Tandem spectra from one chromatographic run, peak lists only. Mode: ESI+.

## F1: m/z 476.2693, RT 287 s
M/Z         norm. int.
-----------------------
70.0142     3
104.9485    4
113.0277    4
120.9266    7
132.9493    3
194.9769    11
215.0159    3
231.0977    4
251.0258    20
299.2445    39
300.2458    13
307.0948    21
308.0943    4
323.1524    4
339.2392    4
363.1603    20
364.1618    4
399.2312    3
401.2000    9
404.1948    3
416.2127    3
419.2094    100
420.2113    14

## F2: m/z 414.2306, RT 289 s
M/Z         norm. int.
-----------------------
70.0119     5
84.0328     8
119.0422    7
256.9424    5
329.1633    5
335.1992    5
337.0877    4
353.1479    4
370.1920    5
396.2195    44
414.2246    100

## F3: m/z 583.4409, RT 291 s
M/Z         norm. int.
-----------------------
84.0335     8
86.0131     56
110.0287    8
120.0376    10
129.0673    9
153.0679    35
154.0534    60
155.0564    11
171.0814    22
172.0663    100
173.0735    10
181.0669    9
189.0943    69
190.0972    9
211.1289    8
239.1136    19
245.1115    8
256.1483    22
257.1299    48
258.1318    13
263.1170    20
266.1387    10
274.1592    69
275.1591    19
310.2600    13
341.2044    29
342.1927    10
359.2141    13
395.3170    8
459.2415    8
480.3749    13
565.4241    15
566.4315    9
580.4532    17
581.4518    16
583.4420    80

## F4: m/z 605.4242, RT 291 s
M/Z         norm. int.
-----------------------
86.0467     1
110.0290    2
130.0127    2
155.0484    2
183.1189    2
244.1126    1
294.1057    2
315.1365    2
338.1025    2
365.1407    2
369.1987    2
519.2471    1
605.4246    100

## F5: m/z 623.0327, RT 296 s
M/Z         norm. int.
-----------------------
289.9250    5
291.9242    4
331.9409    9
351.9459    7
353.9435    5
393.9615    18
395.9554    4
413.9670    10
415.9617    11
455.9810    18
457.9786    5
475.9865    18
477.9841    30
478.9818    4
540.0037    78
541.0065    9
558.0147    29
623.0321    100

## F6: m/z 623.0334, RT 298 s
M/Z         norm. int.
-----------------------
287.9292    4
289.9274    6
331.9398    9
351.9486    6
393.9606    18
413.9674    10
415.9644    12
455.9812    12
457.9781    4
475.9871    16
477.9839    27
478.9804    4
540.0021    82
541.0042    7
558.0150    28
623.0331    100

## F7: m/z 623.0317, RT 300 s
M/Z         norm. int.
-----------------------
289.9271    5
331.9390    9
351.9500    8
393.9607    18
413.9671    11
415.9636    12
455.9799    15
457.9763    7
475.9872    21
477.9839    30
478.9852    6
540.0035    91
541.0062    10
558.0145    32
559.0169    4
623.0321    100

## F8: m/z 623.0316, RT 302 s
M/Z         norm. int.
-----------------------
289.9265    5
331.9401    9
351.9474    7
353.9451    6
393.9592    12
413.9690    13
415.9639    12
455.9810    17
457.9760    7
475.9877    19
477.9828    31
478.9820    4
540.0030    85
541.0071    10
558.0153    31
623.0323    100

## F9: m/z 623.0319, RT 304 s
M/Z         norm. int.
-----------------------
287.9312    4
289.9277    5
331.9383    9
351.9474    8
353.9442    4
373.9533    4
393.9626    16
413.9670    10
415.9642    8
455.9786    14
457.9780    5
475.9887    14
477.9846    29
478.9832    4
540.0028    80
541.0082    9
558.0145    26
623.0325    100

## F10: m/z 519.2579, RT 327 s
M/Z         norm. int.
-----------------------
104.9491    3
107.9228    2
128.9153    5
134.9688    4
341.1512    2
517.3657    11
519.2582    100

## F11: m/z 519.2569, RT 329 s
M/Z         norm. int.
-----------------------
104.9465    2
127.0488    1
128.9157    2
188.9390    1
444.3863    1
516.3746    1
517.3684    19
517.4763    2
519.2599    100

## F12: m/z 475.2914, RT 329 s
M/Z         norm. int.
-----------------------
104.9491    7
228.9619    13
244.9320    4
251.0266    70
252.0261    7
307.0948    69
308.0972    16
325.1095    5
363.1619    100
364.1666    13
365.1663    5
419.2256    5
473.3375    59

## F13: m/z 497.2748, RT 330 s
M/Z         norm. int.
-----------------------
80.8988     5
104.9487    9
123.0427    4
128.9173    8
186.9632    4
253.0381    4
268.9840    7
413.2639    4
441.2094    17
442.2105    6
497.2762    100

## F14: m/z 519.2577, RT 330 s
M/Z         norm. int.
-----------------------
104.9497    2
112.0137    1
123.0786    1
128.9157    3
134.9684    1
186.9687    2
187.9674    1
228.9629    1
363.1543    1
364.1637    1
517.3093    1
517.3632    15
519.2578    100

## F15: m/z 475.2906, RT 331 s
M/Z         norm. int.
-----------------------
104.9505    5
183.0354    3
228.9578    5
251.0265    77
252.0319    4
307.0944    79
308.0982    17
309.1203    3
363.1609    100
364.1663    13
365.1625    5
419.2223    6
420.2310    3
473.3402    46

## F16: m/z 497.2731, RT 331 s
M/Z         norm. int.
-----------------------
104.9507    8
128.9148    8
171.0501    5
186.9666    6
337.0834    6
441.2085    37
442.2155    9
497.2735    100

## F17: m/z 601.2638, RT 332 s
M/Z         norm. int.
-----------------------
519.2565    100
520.2612    43
521.2584    8
598.3323    6

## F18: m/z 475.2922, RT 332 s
M/Z         norm. int.
-----------------------
104.9480    5
128.9175    6
147.0801    4
186.9679    5
228.9630    6
251.0269    100
252.0289    13
307.0935    100
308.0967    18
309.0960    4
363.1622    77
364.1629    22
365.1678    3
419.2225    4
473.3402    21

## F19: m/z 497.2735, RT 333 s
M/Z         norm. int.
-----------------------
104.9497    9
186.9659    5
223.1385    4
441.2079    32
442.2113    7
443.2104    4
497.2769    100

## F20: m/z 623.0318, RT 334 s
M/Z         norm. int.
-----------------------
269.9181    4
289.9271    4
291.9204    4
331.9396    7
351.9469    5
393.9597    15
395.9562    4
413.9685    10
415.9642    9
455.9807    14
457.9734    6
475.9891    16
477.9839    29
478.9876    4
540.0033    80
541.0078    9
558.0143    27
623.0330    100

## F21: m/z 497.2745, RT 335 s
M/Z         norm. int.
-----------------------
104.9488    3
107.0425    2
134.9661    2
184.8616    2
186.9678    3
253.0427    2
365.1643    2
385.1451    2
413.2518    2
441.2103    19
442.2141    5
497.2761    100

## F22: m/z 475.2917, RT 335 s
M/Z         norm. int.
-----------------------
251.0267    79
252.0298    12
269.0382    6
307.0940    100
308.0988    19
363.1600    94
364.1640    20
419.2259    10
473.3424    10

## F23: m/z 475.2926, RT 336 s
M/Z         norm. int.
-----------------------
251.0264    73
252.0290    10
307.0944    100
308.0992    18
363.1606    80
364.1649    17
419.2263    8
473.3369    5

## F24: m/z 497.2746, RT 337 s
M/Z         norm. int.
-----------------------
104.9493    3
123.0030    1
186.9679    2
235.0277    1
337.0899    1
365.1736    1
385.1410    2
441.2111    33
442.2129    8
443.2152    2
497.2757    100

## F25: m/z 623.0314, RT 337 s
M/Z         norm. int.
-----------------------
228.9600    4
289.9248    4
291.9201    5
331.9390    9
351.9470    6
373.9527    4
393.9583    13
413.9678    7
415.9657    9
455.9834    13
457.9744    5
475.9870    15
477.9829    28
540.0029    75
541.0020    9
558.0145    23
623.0318    100

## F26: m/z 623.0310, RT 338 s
M/Z         norm. int.
-----------------------
289.9243    6
331.9402    11
351.9485    9
393.9592    17
413.9671    9
415.9644    13
455.9809    17
457.9752    5
475.9862    14
477.9839    35
493.9966    4
540.0042    78
541.0084    8
558.0142    29
623.0315    100

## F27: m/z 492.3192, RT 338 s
M/Z         norm. int.
-----------------------
104.9499    5
128.9131    7
136.0388    4
162.0205    9
229.1340    5
251.0237    24
252.0286    7
264.9344    4
307.0923    40
308.0963    18
363.1596    100
364.1666    10
365.1644    5
381.1697    5
419.2271    17
441.2020    6
475.2984    8

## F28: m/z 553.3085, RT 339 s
M/Z         norm. int.
-----------------------
127.0487    5
186.9678    8
222.9392    9
228.9608    17
244.1154    7
251.0245    33
304.9611    9
307.0936    71
363.1601    100
364.1663    28
365.1688    15
419.2263    15
420.2327    9
550.6289    35
551.3571    5
551.6276    21

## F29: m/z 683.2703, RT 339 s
M/Z         norm. int.
-----------------------
104.9481    4
106.9232    4
228.9623    12
229.1326    5
230.0889    6
243.1142    6
337.0922    8
365.1221    7
519.2565    100
520.2636    32
521.2623    11
537.2722    5
575.5054    5
681.3223    5

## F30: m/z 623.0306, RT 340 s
M/Z         norm. int.
-----------------------
228.9590    5
331.9424    6
333.9336    5
351.9498    8
393.9625    14
413.9659    11
415.9635    11
455.9802    15
457.9754    5
475.9901    13
477.9848    33
540.0038    84
541.0079    12
558.0121    32
559.0143    5
623.0341    100

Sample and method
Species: Paenibacillus peoriae
MS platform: impact HD
Preparation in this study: Culture extracts by C18 SPE, resuspended in 80% methanol with amitriptyline standard; UltiMate 3000 UPLC, Kinetex C18 column (50x2.1 mm), Maxis Q-TOF, ESI positive, 5-100% acetonitrile gradient.
Sample: setting: growth temperature 30 C; medium: DSMZ medium 1; extract: methanol; strain: DSM 8320
Study: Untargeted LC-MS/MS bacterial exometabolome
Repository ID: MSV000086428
